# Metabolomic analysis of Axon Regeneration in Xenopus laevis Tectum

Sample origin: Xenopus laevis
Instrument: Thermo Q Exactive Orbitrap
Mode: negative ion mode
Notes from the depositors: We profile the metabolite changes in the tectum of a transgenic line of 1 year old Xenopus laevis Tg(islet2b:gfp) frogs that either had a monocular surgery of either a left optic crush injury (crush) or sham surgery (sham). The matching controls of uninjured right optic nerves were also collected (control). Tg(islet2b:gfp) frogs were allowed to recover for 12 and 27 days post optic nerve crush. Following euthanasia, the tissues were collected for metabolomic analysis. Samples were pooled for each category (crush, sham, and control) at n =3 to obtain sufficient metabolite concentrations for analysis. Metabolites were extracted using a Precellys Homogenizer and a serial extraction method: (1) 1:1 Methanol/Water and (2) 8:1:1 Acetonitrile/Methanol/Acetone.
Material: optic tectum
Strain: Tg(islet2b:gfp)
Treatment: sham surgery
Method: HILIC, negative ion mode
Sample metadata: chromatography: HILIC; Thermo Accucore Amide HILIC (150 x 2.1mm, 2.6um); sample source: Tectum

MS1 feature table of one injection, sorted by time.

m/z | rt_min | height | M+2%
155.8733 | 13.24 | 3.5e3 | -
150.9407 | 13.24 | 3.5e3 | -
256.9944 | 13.24 | 3.0e3 | -
167.8360 | 13.24 | 2.9e3 | -
120.9268 | 13.24 | 2.9e3 | -
206.0125 | 13.24 | 2.6e3 | -
384.9358 | 13.24 | 2.6e3 | -
144.0343 | 13.24 | 2.5e3 | -
87.7301 | 13.24 | 2.2e3 | -
789.5618 | 13.24 | 2.0e3 | -
114.9887 | 13.24 | 2.0e3 | -
156.0558 | 13.24 | 1.9e3 | -
220.8142 | 13.24 | 1.8e3 | -
284.0811 | 13.24 | 1.7e3 | -
282.0674 | 13.24 | 1.7e3 | -
211.8305 | 13.24 | 1.4e3 | -
92.9268 | 13.27 | 1.3e4 | -
200.8051 | 13.27 | 1.0e4 | -
148.0065 | 13.27 | 8.3e3 | -
200.1189 | 13.27 | 6.8e3 | -
445.6757 | 13.27 | 6.2e3 | -
250.1118 | 13.27 | 4.7e3 | -
173.0844 | 13.27 | 4.5e3 | -
166.9148 | 13.27 | 4.5e3 | -
153.8678 | 13.27 | 3.6e3 | -
197.0380 | 13.27 | 3.3e3 | -
382.1638 | 13.27 | 3.2e3 | -
265.8512 | 13.27 | 3.0e3 | -
182.9881 | 13.27 | 2.5e3 | -
254.9973 | 13.27 | 2.3e3 | -
298.0967 | 13.27 | 2.2e3 | -
231.9317 | 13.27 | 2.0e3 | -
196.0723 | 13.27 | 1.9e3 | -
130.9556 | 13.27 | 1.9e3 | -
230.0073 | 13.27 | 1.8e3 | -
135.8938 | 13.27 | 1.5e3 | -
205.8393 | 13.29 | 3.6e4 | -
164.8355 | 13.29 | 3.1e4 | -
441.6816 | 13.29 | 2.1e4 | -
439.6846 | 13.29 | 2.0e4 | -
223.8492 | 13.29 | 1.2e4 | -
443.6787 | 13.29 | 1.1e4 | -
142.9089 | 13.29 | 7.2e3 | -
182.0220 | 13.29 | 7.1e3 | -
118.9297 | 13.29 | 6.0e3 | -
123.9010 | 13.29 | 5.5e3 | -
383.1575 | 13.29 | 4.8e3 | -
179.8414 | 13.29 | 3.9e3 | -
166.8343 | 13.29 | 3.9e3 | -
278.0734 | 13.29 | 2.8e3 | -
154.8977 | 13.29 | 2.4e3 | -
311.1691 | 13.29 | 2.3e3 | -
189.8609 | 13.29 | 2.1e3 | -
434.5795 | 13.29 | 1.9e3 | -
221.8422 | 13.29 | 1.8e3 | -
215.8682 | 13.29 | 1.7e3 | -
232.1092 | 13.29 | 1.6e3 | -
168.8315 | 13.29 | 1.4e3 | -
178.9767 | 13.31 | 2.8e3 | -
87.7307 | 13.31 | 1.6e3 | -
136.8621 | 13.32 | 1.7e4 | -
332.9225 | 13.32 | 3.2e3 | -
195.8157 | 13.32 | 2.7e3 | -
422.2305 | 13.32 | 2.3e3 | -
87.7309 | 13.32 | 1.9e3 | -
298.9433 | 13.32 | 1.9e3 | -
398.9516 | 13.32 | 1.8e3 | -
193.8151 | 13.43 | 3.9e4 | -
128.9586 | 13.43 | 2.1e4 | -
127.0003 | 13.43 | 1.1e4 | -
164.8360 | 13.43 | 1.0e4 | -
257.0531 | 13.43 | 6.0e3 | -
205.8394 | 13.45 | 4.0e4 | -
221.8522 | 13.45 | 3.9e4 | -
207.8364 | 13.45 | 3.5e4 | -
198.8080 | 13.45 | 2.4e4 | -
258.0468 | 13.45 | 2.2e4 | -
92.9268 | 13.45 | 2.1e4 | -
439.6847 | 13.45 | 1.8e4 | -
259.8165 | 13.45 | 1.8e4 | -
441.6817 | 13.45 | 1.8e4 | -
196.8110 | 13.45 | 1.8e4 | -
119.0339 | 13.45 | 1.5e4 | -
94.9239 | 13.45 | 1.3e4 | -
223.8493 | 13.45 | 1.3e4 | -
161.8415 | 13.45 | 1.2e4 | -
159.8444 | 13.45 | 1.2e4 | -
209.8336 | 13.45 | 1.1e4 | -
200.8050 | 13.45 | 1.1e4 | -
116.0029 | 13.45 | 1.0e4 | -
443.6788 | 13.45 | 9.0e3 | -
107.9927 | 13.45 | 8.0e3 | -
94.9894 | 13.45 | 7.0e3 | -
117.9999 | 13.45 | 6.7e3 | -
119.9459 | 13.45 | 6.6e3 | -
437.6877 | 13.45 | 6.1e3 | -
211.0648 | 13.45 | 5.7e3 | -
469.7129 | 13.45 | 5.7e3 | -
197.8036 | 13.45 | 5.2e3 | -
197.8025 | 13.45 | 5.0e3 | -
163.8386 | 13.45 | 4.4e3 | -
179.8414 | 13.45 | 3.8e3 | -
137.0082 | 13.45 | 3.7e3 | -
471.7101 | 13.45 | 3.1e3 | -
254.9973 | 13.45 | 3.0e3 | -
72.9419 | 13.45 | 2.7e3 | -
465.7190 | 13.45 | 2.3e3 | -
231.0709 | 13.45 | 2.1e3 | -
174.0940 | 13.45 | 1.9e3 | -
87.7314 | 13.45 | 1.6e3 | -
132.8669 | 13.50 | 2.6e4 | -
136.8621 | 13.50 | 6.0e3 | -
434.5794 | 13.50 | 2.7e3 | -
325.1846 | 13.50 | 1.9e3 | -
87.7322 | 13.50 | 1.9e3 | -
432.5826 | 13.50 | 1.7e3 | -
418.6057 | 13.53 | 1.7e3 | -
219.8551 | 13.62 | 3.0e4 | -
180.9725 | 13.62 | 2.9e4 | -
221.8522 | 13.62 | 2.8e4 | -
207.8364 | 13.62 | 2.6e4 | -
128.9586 | 13.62 | 2.2e4 | -
136.8621 | 13.62 | 1.9e4 | -
259.8165 | 13.62 | 1.8e4 | -
248.9606 | 13.62 | 1.6e4 | -
119.0339 | 13.62 | 1.6e4 | -
127.0003 | 13.62 | 1.4e4 | -
134.8937 | 13.62 | 1.4e4 | -
421.2273 | 13.62 | 1.4e4 | -
164.8358 | 13.62 | 1.3e4 | -
439.6845 | 13.62 | 1.3e4 | -
441.6817 | 13.62 | 1.3e4 | -
381.1605 | 13.62 | 1.2e4 | -
209.8335 | 13.62 | 1.1e4 | -
161.8414 | 13.62 | 1.0e4 | -
119.9459 | 13.62 | 9.7e3 | -
186.1031 | 13.62 | 8.8e3 | -
214.1347 | 13.62 | 8.5e3 | -
144.9226 | 13.62 | 7.5e3 | -
182.0220 | 13.62 | 7.3e3 | -
129.9748 | 13.62 | 7.2e3 | -
135.9700 | 13.62 | 7.1e3 | -
116.9275 | 13.62 | 6.6e3 | -
136.8610 | 13.62 | 6.5e3 | -
316.9481 | 13.62 | 6.3e3 | -
200.1189 | 13.62 | 6.0e3 | -
170.9436 | 13.62 | 6.0e3 | -
118.9297 | 13.62 | 5.4e3 | -
194.9882 | 13.62 | 5.0e3 | -
177.8442 | 13.62 | 5.0e3 | -
196.9466 | 13.62 | 5.0e3 | -
155.8733 | 13.62 | 4.5e3 | -
262.9764 | 13.62 | 4.5e3 | -
280.0703 | 13.62 | 4.2e3 | -
146.9651 | 13.62 | 3.8e3 | -
150.9407 | 13.62 | 3.8e3 | -
415.6474 | 13.62 | 3.5e3 | -
110.8979 | 13.62 | 3.3e3 | -
278.0733 | 13.62 | 3.1e3 | -
152.8828 | 13.62 | 3.0e3 | -
138.8592 | 13.62 | 2.7e3 | -
162.9021 | 13.62 | 2.6e3 | -
181.8368 | 13.62 | 2.6e3 | -
87.7354 | 13.62 | 2.0e3 | -
145.9489 | 13.62 | 2.0e3 | -
174.9554 | 13.62 | 2.0e3 | -
165.9850 | 13.62 | 1.9e3 | -
252.1089 | 13.62 | 1.8e3 | -
789.6172 | 13.62 | 1.6e3 | -
417.6443 | 13.62 | 1.5e3 | -
205.8393 | 13.64 | 2.9e4 | -
92.9268 | 13.64 | 2.3e4 | -
102.9557 | 13.64 | 1.5e4 | -
94.9239 | 13.64 | 1.3e4 | -
162.8417 | 13.64 | 9.8e3 | -
107.9927 | 13.64 | 9.5e3 | -
443.6786 | 13.64 | 9.0e3 | -
223.8493 | 13.64 | 8.9e3 | -
116.0028 | 13.64 | 8.4e3 | -
203.7987 | 13.64 | 7.6e3 | -
108.9008 | 13.64 | 6.2e3 | -
123.9010 | 13.64 | 5.7e3 | -
117.9999 | 13.64 | 5.6e3 | -
437.6876 | 13.64 | 5.4e3 | -
88.0028 | 13.64 | 4.3e3 | -
89.0232 | 13.64 | 4.2e3 | -
222.0801 | 13.64 | 3.9e3 | -
445.6757 | 13.64 | 3.8e3 | -
70.9448 | 13.64 | 3.7e3 | -
282.0674 | 13.64 | 2.5e3 | -
254.9973 | 13.64 | 2.1e3 | -
240.0048 | 13.64 | 2.1e3 | -
432.5825 | 13.64 | 1.9e3 | -
144.0344 | 13.64 | 1.9e3 | -
789.6006 | 13.64 | 1.8e3 | -
87.7308 | 13.67 | 2.2e3 | -
195.8156 | 13.69 | 2.4e3 | -
171.8703 | 13.69 | 1.7e3 | -
416.6085 | 13.69 | 1.4e3 | -
205.8393 | 13.78 | 4.0e4 | -
